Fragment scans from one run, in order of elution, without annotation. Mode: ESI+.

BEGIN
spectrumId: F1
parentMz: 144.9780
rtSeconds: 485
ProductMz,Intensity
121.9607,999
144.9805,336
123.9582,169
117.9584,72
131.9546,59
131.9738,56
115.9542,54
98.0902,50
122.1066,43
117.9776,29
END

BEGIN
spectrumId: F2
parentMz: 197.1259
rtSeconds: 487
ProductMz,Intensity
197.1260,999
83.0426,137
169.1309,118
113.1121,102
100.0697,86
137.0476,83
170.0865,67
152.1044,45
139.9792,38
END

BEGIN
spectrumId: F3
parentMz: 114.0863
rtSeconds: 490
ProductMz,Intensity
114.0861,999
108.0059,257
98.9998,211
109.0069,161
99.9971,30
END

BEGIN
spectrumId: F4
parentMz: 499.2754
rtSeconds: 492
ProductMz,Intensity
499.2790,999
302.8246,137
341.0698,111
455.2377,99
475.4027,95
434.7361,92
245.9904,86
330.9854,86
80.9395,83
237.0998,83
381.3438,83
497.2951,83
497.4430,83
496.8767,80
285.8186,76
428.7385,73
356.9225,70
369.8027,67
155.0095,64
286.8203,64
296.8602,64
190.9014,60
END

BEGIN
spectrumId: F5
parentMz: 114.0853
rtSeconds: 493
ProductMz,Intensity
114.0847,999
108.0057,266
98.9990,230
109.0046,118
93.9487,92
89.9917,85
END

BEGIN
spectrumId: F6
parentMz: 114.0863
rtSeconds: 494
ProductMz,Intensity
114.0848,999
108.0054,260
98.9996,207
109.0081,116
96.0748,81
100.0010,60
86.0895,55
90.1044,51
91.9895,50
112.0126,43
90.9363,36
111.0042,22
END

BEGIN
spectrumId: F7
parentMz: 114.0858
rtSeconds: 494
ProductMz,Intensity
114.0848,999
108.0047,231
99.0007,97
99.9970,85
96.0714,58
111.0085,56
99.1146,51
91.9405,44
93.0234,37
74.9271,32
END

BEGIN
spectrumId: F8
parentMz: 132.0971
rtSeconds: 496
ProductMz,Intensity
86.0895,999
106.0084,986
97.0043,912
87.9980,612
115.9562,443
87.0932,425
107.0065,393
132.0971,387
96.9844,256
98.0671,219
98.9993,200
98.0016,181
117.9621,156
110.0122,144
117.9502,125
111.0142,112
109.0274,75
END

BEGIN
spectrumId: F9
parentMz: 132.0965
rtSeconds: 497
ProductMz,Intensity
97.0031,999
106.0102,873
111.0149,599
86.0892,562
98.0022,263
115.9585,216
106.9892,205
99.0004,179
100.0081,174
117.9536,174
120.0175,168
109.0148,163
87.9952,121
112.0104,95
118.9618,79
END

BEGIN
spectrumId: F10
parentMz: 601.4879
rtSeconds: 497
ProductMz,Intensity
601.4866,999
197.0089,392
198.9891,303
213.0047,282
228.9915,275
180.9697,183
214.9849,178
233.0158,175
232.9946,131
281.1051,123
216.9988,110
194.9929,102
151.0209,99
342.7728,99
251.1341,94
196.0007,92
439.9481,89
214.0071,84
229.9955,84
234.0028,84
247.0194,78
326.9512,76
END

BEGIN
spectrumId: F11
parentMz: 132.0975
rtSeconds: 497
ProductMz,Intensity
86.0890,999
97.0013,794
111.0157,471
87.9970,406
132.0978,367
107.0093,320
109.0138,309
97.9996,270
106.0086,255
110.0052,194
112.0162,194
116.9659,187
101.0056,165
115.9567,165
112.9536,111
120.0204,101
117.9461,97
122.0173,61
END

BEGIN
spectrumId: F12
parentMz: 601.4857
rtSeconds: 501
ProductMz,Intensity
601.4875,999
214.9846,227
198.9873,205
196.9749,189
228.9974,187
213.0023,152
197.0101,149
247.0134,141
194.9928,138
216.9980,111
210.9857,109
182.9944,95
214.0025,95
180.9946,87
237.0390,81
222.8581,70
164.9801,60
311.1519,55
135.0248,54
199.9832,54
230.9804,52
228.1607,51
END

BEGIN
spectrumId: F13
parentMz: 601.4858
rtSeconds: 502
ProductMz,Intensity
601.4893,999
197.0090,633
214.9807,356
247.0116,353
213.0041,322
210.9888,288
281.0993,267
198.9852,257
228.9997,254
182.9948,218
232.9898,161
180.9930,127
216.9983,122
196.9748,119
209.9242,106
164.9849,104
194.9930,101
198.0051,99
231.9817,99
208.0928,91
199.9911,88
449.2884,88
END

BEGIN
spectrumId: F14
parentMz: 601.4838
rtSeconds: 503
ProductMz,Intensity
601.4870,999
229.0033,264
198.9912,125
232.9963,125
197.0104,102
213.0050,88
198.0041,86
230.0047,78
194.9856,72
196.9880,57
214.0054,57
247.0140,54
431.2685,52
180.9766,48
233.9978,48
214.9841,43
178.9846,41
212.9756,40
214.0330,40
416.0114,37
216.9488,35
234.9854,33
END

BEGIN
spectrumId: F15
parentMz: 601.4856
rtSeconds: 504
ProductMz,Intensity
601.4857,999
212.9987,729
214.9865,513
198.9856,504
194.9930,326
228.9969,261
247.0081,199
197.0177,181
232.9968,163
281.1040,160
152.9975,139
164.9869,139
210.9902,133
91.0498,130
229.9999,130
198.0095,119
178.9983,107
232.1089,107
252.0176,104
182.9926,98
199.0112,98
80.9408,95
END

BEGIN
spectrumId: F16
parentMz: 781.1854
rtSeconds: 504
ProductMz,Intensity
781.1876,999
371.1007,89
373.0994,80
285.0118,77
300.0620,76
372.1022,71
301.0592,59
357.0711,53
355.0685,53
356.0724,53
225.0396,52
299.0650,49
447.1171,42
297.0787,41
167.0541,40
445.1183,39
359.0261,30
224.0612,29
268.9741,29
430.0954,28
448.1183,27
360.0338,27
END

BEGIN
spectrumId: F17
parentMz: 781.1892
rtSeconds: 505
ProductMz,Intensity
781.1895,999
373.0962,139
371.1056,113
372.1025,96
300.0598,84
225.0443,69
445.1207,61
223.0608,49
355.0667,49
356.0729,42
431.0890,40
447.1197,38
446.1393,37
299.0610,36
301.0609,36
225.0655,30
359.0303,30
505.1092,30
285.0130,29
357.0681,28
374.1003,28
228.0368,28
END

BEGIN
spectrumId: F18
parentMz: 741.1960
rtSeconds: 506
ProductMz,Intensity
299.0588,999
239.0934,456
167.0528,346
91.0511,241
429.0862,209
300.0659,203
359.0330,195
360.0458,192
355.0692,177
225.0493,168
344.9796,163
503.1024,157
223.0726,151
240.0976,148
283.0460,148
149.0398,136
168.0442,136
301.0619,119
281.0510,116
282.0464,116
415.0150,116
356.0645,113
END

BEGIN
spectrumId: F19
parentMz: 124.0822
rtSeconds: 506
ProductMz,Intensity
124.0811,999
107.0547,63
97.0249,49
116.9704,43
END

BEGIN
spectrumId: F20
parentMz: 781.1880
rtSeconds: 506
ProductMz,Intensity
781.1866,999
371.1050,154
361.0295,93
223.0614,76
228.0291,76
372.1111,76
355.0616,74
225.0338,72
184.8871,70
297.0992,69
343.0011,65
303.0139,61
256.8280,57
357.0602,57
168.0547,48
359.0211,48
431.0905,48
506.6802,48
180.8690,46
355.9370,46
143.0089,44
324.9915,43
END

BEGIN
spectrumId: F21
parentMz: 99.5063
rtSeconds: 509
ProductMz,Intensity
97.0030,999
98.0009,257
74.9301,112
97.1355,73
88.0012,70
92.9401,63
93.9397,53
END

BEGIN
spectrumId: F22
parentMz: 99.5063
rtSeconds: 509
ProductMz,Intensity
97.0026,999
87.9986,179
98.0034,74
76.9228,63
END

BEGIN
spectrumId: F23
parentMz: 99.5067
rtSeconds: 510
ProductMz,Intensity
97.0034,999
87.9993,89
96.0024,74
94.9295,49
92.9366,47
END

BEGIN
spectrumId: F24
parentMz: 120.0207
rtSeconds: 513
ProductMz,Intensity
106.0106,999
106.0259,693
98.0003,591
120.0210,591
105.0643,510
109.0130,408
END

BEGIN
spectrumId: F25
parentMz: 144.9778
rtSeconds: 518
ProductMz,Intensity
121.9610,999
131.9588,206
144.9789,206
122.9655,77
98.0446,44
123.9603,36
117.9548,33
133.9723,28
END

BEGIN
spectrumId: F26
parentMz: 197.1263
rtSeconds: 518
ProductMz,Intensity
197.1242,999
154.0712,122
178.1179,105
86.0869,95
113.0647,81
155.0729,78
150.0895,74
180.0742,64
156.1738,61
END

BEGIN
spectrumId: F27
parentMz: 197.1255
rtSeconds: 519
ProductMz,Intensity
197.1257,999
156.0788,126
154.0721,105
153.1402,87
99.0548,51
155.0768,35
169.1322,34
END

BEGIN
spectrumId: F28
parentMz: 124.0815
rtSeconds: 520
ProductMz,Intensity
124.0817,999
83.0531,45
107.0536,34
116.9674,22
END

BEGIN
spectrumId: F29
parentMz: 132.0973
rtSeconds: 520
ProductMz,Intensity
86.0894,999
106.0088,737
97.0040,624
111.0132,515
116.9668,380
112.0146,298
115.9582,271
109.0138,244
108.0049,149
87.9979,145
107.0060,145
132.1005,140
120.0222,104
85.0747,99
87.0911,95
121.9612,95
117.9410,90
END

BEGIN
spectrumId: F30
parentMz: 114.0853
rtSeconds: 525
ProductMz,Intensity
114.0856,999
99.0001,157
112.0075,95
97.0834,74
89.9842,72
109.0051,53
96.0717,44
END

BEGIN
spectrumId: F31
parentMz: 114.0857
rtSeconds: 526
ProductMz,Intensity
114.0858,999
108.0067,166
74.9326,66
91.0512,43
91.9942,36
80.9864,31
100.0924,27
END

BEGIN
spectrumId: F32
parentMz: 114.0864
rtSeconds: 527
ProductMz,Intensity
114.0857,999
108.0061,114
99.9993,39
102.0050,28
109.0066,28
109.9698,25
97.0607,24
98.9989,21
91.9548,16
END

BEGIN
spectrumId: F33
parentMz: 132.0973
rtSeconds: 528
ProductMz,Intensity
97.0027,999
86.0879,586
106.0100,400
116.9655,324
120.0212,271
115.9585,266
98.0020,244
132.0965,169
109.0183,164
111.0124,164
92.9415,124
115.9353,124
90.0478,120
107.0835,62
121.9606,62
END

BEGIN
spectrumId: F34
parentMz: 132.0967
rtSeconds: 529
ProductMz,Intensity
86.0886,999
120.0183,854
107.0094,645
109.0139,619
87.9985,557
106.0081,519
97.9998,500
111.0173,424
121.9632,417
97.0038,329
132.0966,285
115.9517,278
101.0001,202
110.0076,202
88.9954,158
116.0875,152
116.9671,152
112.0143,145
115.9221,139
118.0155,139
122.0147,133
74.9287,114
END

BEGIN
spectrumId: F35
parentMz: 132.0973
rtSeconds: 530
ProductMz,Intensity
86.0889,999
98.0007,614
97.0030,472
106.0082,437
120.0208,414
111.0153,366
109.0112,231
107.0063,222
112.0118,206
115.9561,202
121.9620,199
87.0944,186
118.0209,177
132.0968,161
87.9934,151
116.9676,148
113.0099,125
122.0184,116
116.0121,112
128.9619,96
100.0007,90
123.9626,64
END

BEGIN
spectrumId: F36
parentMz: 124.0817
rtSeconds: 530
ProductMz,Intensity
124.0829,999
83.0542,44
81.0614,36
113.1314,34
114.9923,29
96.0742,27
107.0555,22
END

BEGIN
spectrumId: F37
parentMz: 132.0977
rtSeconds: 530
ProductMz,Intensity
86.0890,999
97.0013,713
111.0145,453
121.9594,439
106.0100,419
132.0981,344
87.9974,240
109.0136,199
110.0073,182
100.0048,179
115.9568,115
121.0293,115
112.0145,107
89.0631,104
120.0386,104
120.0201,101
97.9998,92
99.0012,87
78.9929,75
120.0010,75
112.9034,69
117.9507,52
END

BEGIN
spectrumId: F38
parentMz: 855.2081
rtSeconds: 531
ProductMz,Intensity
855.2067,999
371.1013,213
372.1031,152
355.0666,144
373.0988,141
299.0636,133
285.0081,116
297.0831,86
225.0423,83
446.1242,81
357.0743,80
445.1232,79
223.0629,77
356.0675,75
286.0121,63
447.1185,58
301.0616,55
300.0602,53
226.0444,49
167.0464,48
283.0388,48
359.0331,42
END

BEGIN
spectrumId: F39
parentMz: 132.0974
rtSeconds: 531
ProductMz,Intensity
97.0027,999
86.0890,908
106.0118,261
120.0223,232
132.0991,170
112.0091,166
115.9603,148
97.9990,145
87.9974,138
88.9973,101
109.0131,101
110.0084,76
117.9541,65
118.9542,51
END

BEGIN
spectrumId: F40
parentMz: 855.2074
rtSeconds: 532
ProductMz,Intensity
855.2092,999
371.0996,284
372.1030,225
355.0682,209
373.1012,194
356.0709,129
446.1226,121
299.0648,116
167.0539,98
357.0707,95
447.1138,94
300.0600,92
285.0138,85
445.1234,77
223.0629,76
297.0818,74
430.0943,73
225.0428,71
301.0602,67
361.0304,67
431.0875,56
91.0507,54
END

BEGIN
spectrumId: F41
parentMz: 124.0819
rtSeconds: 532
ProductMz,Intensity
124.0819,999
116.9671,48
84.0393,30
107.0497,25
82.9351,19
83.0468,16
END

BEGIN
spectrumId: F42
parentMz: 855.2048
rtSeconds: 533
ProductMz,Intensity
855.2081,999
299.0628,182
300.0618,151
372.1057,146
371.1053,142
446.1203,137
225.0383,136
355.0732,118
356.0696,100
223.0557,82
373.0987,81
429.0985,72
359.0294,70
360.0234,70
268.9776,62
286.0061,59
429.0743,57
445.1205,55
374.1057,50
225.0641,47
285.0073,45
301.0601,45
END

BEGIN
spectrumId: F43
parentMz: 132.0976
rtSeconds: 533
ProductMz,Intensity
97.0022,999
86.0904,766
109.0133,766
106.0073,710
87.9975,672
107.0062,427
132.0971,371
118.0095,270
86.0299,239
86.0674,239
83.0578,220
123.9588,201
98.0028,163
115.9678,163
111.0134,119
121.9634,94
92.9917,75
115.0127,69
END

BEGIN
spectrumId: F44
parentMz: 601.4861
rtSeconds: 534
ProductMz,Intensity
601.4872,999
197.0128,411
214.9858,377
213.0044,372
229.0009,357
198.9900,294
247.0112,193
281.1032,107
231.0154,85
215.0184,81
210.9896,77
215.9833,68
194.9930,67
178.9985,63
230.9925,60
449.2884,56
217.0041,55
267.0738,55
232.9966,53
180.9803,52
181.9763,52
217.9988,51
END

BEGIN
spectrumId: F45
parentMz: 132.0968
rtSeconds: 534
ProductMz,Intensity
86.0885,999
97.0039,735
87.9988,730
106.0071,544
98.0019,331
111.0198,286
107.0064,275
132.0980,253
115.9572,225
89.9921,163
101.0020,163
121.9616,163
118.0180,157
116.9673,129
130.0558,107
109.8631,84
117.9465,67
END

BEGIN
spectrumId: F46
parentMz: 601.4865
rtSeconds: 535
ProductMz,Intensity
601.4852,999
197.0083,368
213.0045,300
214.9831,275
229.0009,245
198.9892,230
247.0071,172
178.9967,107
214.0076,107
267.0876,102
198.0104,97
232.9955,97
215.0182,85
180.9740,84
211.9897,76
230.0025,56
194.9956,55
151.0204,53
210.9923,53
164.9809,51
281.1056,48
95.0023,45
END

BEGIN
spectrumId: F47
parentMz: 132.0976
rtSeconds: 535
ProductMz,Intensity
86.0887,999
97.0023,463
106.0099,315
98.0009,268
132.1006,226
112.0117,163
74.9293,137
87.9986,137
109.0110,137
126.9512,100
111.0141,89
117.9572,84
121.9606,58
END

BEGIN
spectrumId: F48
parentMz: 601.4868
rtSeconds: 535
ProductMz,Intensity
601.4886,999
213.0044,184
228.9989,166
197.0103,139
194.9954,139
214.9827,122
198.9920,115
247.0103,85
180.9754,68
281.1107,60
214.0088,54
231.0110,53
196.9752,37
198.0114,36
201.0158,33
216.9820,30
171.0167,28
199.9969,26
178.9940,25
232.9975,25
183.0017,23
164.9799,23
END

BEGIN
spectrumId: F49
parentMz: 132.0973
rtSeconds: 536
ProductMz,Intensity
106.0093,999
86.0887,618
110.0125,425
97.0034,400
98.0036,356
111.0164,336
132.0975,326
88.9946,163
100.0115,163
88.0013,134
78.9858,119
117.9548,104
87.0874,69
120.0208,59
END

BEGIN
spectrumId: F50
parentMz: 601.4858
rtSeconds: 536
ProductMz,Intensity
601.4869,999
213.0047,292
197.0102,285
228.9996,249
214.9836,149
247.0081,146
198.9873,109
194.9962,105
180.9760,81
198.0070,76
216.9995,76
232.9903,68
230.9973,64
178.9982,57
351.1784,51
210.9976,49
200.9724,45
233.0199,43
267.0960,37
231.0281,35
283.0852,35
214.0054,34
END

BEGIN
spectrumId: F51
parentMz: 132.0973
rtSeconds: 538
ProductMz,Intensity
97.0023,999
86.0882,526
132.0991,400
120.0218,300
109.0099,294
121.9737,205
106.1404,174
112.0153,174
109.1286,152
116.9674,142
111.0151,121
108.0080,110
115.9577,105
120.1083,68
106.1211,63
END

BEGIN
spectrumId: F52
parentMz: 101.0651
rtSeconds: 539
ProductMz,Intensity
101.0650,999
98.0044,321
88.9917,96
93.1305,96
96.9349,73
END

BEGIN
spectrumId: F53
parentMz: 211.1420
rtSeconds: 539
ProductMz,Intensity
211.1425,999
86.0882,520
183.1443,169
98.0529,110
183.1204,79
141.0644,72
165.1374,72
87.0339,69
168.0745,69
150.0641,64
114.0878,56
170.1922,51
83.0400,46
80.9424,44
END

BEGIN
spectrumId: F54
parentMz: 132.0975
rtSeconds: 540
ProductMz,Intensity
86.0905,999
97.0016,874
106.0092,874
111.0152,730
121.9568,447
132.0972,394
98.0008,388
115.9622,322
107.0066,230
119.9538,151
123.9543,99
END

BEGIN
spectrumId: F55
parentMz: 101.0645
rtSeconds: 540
ProductMz,Intensity
101.0648,999
97.9966,41
97.0044,29
END

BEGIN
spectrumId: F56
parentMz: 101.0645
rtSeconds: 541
ProductMz,Intensity
101.0646,999
97.9999,162
99.5066,44
END

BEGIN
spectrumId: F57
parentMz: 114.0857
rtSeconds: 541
ProductMz,Intensity
114.0854,999
99.0008,144
108.0061,105
96.0731,79
91.9484,51
89.9896,49
75.9391,42
END

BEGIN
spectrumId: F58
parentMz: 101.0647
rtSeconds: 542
ProductMz,Intensity
101.0648,999
98.0061,136
87.9971,65
END

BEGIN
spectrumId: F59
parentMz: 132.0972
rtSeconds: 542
ProductMz,Intensity
86.0884,999
97.0023,935
132.0974,725
107.0067,637
87.9949,483
106.0085,427
112.0110,403
98.0013,338
100.0067,274
109.0145,266
121.0209,258
117.9511,242
120.0181,242
100.8997,210
92.9414,161
111.0066,161
114.0453,153
85.0555,145
105.9686,145
106.1133,145
121.9615,145
END

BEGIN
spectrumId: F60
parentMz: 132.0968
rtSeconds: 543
ProductMz,Intensity
86.0905,999
97.0033,820
98.0032,461
112.0124,358
87.9945,326
109.0101,320
106.0097,288
107.0052,255
132.0966,250
100.0092,157
111.0199,147
116.9682,114
102.9632,109
90.1046,98
END

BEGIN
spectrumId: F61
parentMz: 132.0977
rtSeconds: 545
ProductMz,Intensity
97.0020,999
132.0975,664
86.0891,614
98.0048,285
106.0056,273
121.9612,223
110.0101,184
97.1212,179
115.0052,179
118.0201,179
120.0206,179
112.0081,173
88.9949,162
113.0070,162
82.0425,140
117.9609,112
115.1390,106
116.9603,73
111.0140,67
END

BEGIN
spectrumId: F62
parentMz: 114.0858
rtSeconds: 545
ProductMz,Intensity
114.0861,999
108.0052,111
99.0007,64
102.0051,52
111.0095,47
109.0075,40
81.0257,24
96.9345,21
110.9873,20
112.0223,20
END

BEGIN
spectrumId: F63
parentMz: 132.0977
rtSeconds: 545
ProductMz,Intensity
86.0900,999
97.0030,956
132.0996,427
106.0135,326
115.9564,282
112.0120,246
120.0250,232
121.0122,232
107.0057,210
109.0157,210
122.0211,210
106.0640,188
123.9575,159
96.9332,152
105.9406,145
92.9406,138
111.0151,87
END

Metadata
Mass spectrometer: maXis
Run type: blank
Method: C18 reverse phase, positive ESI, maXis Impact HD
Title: HMP cultures full set
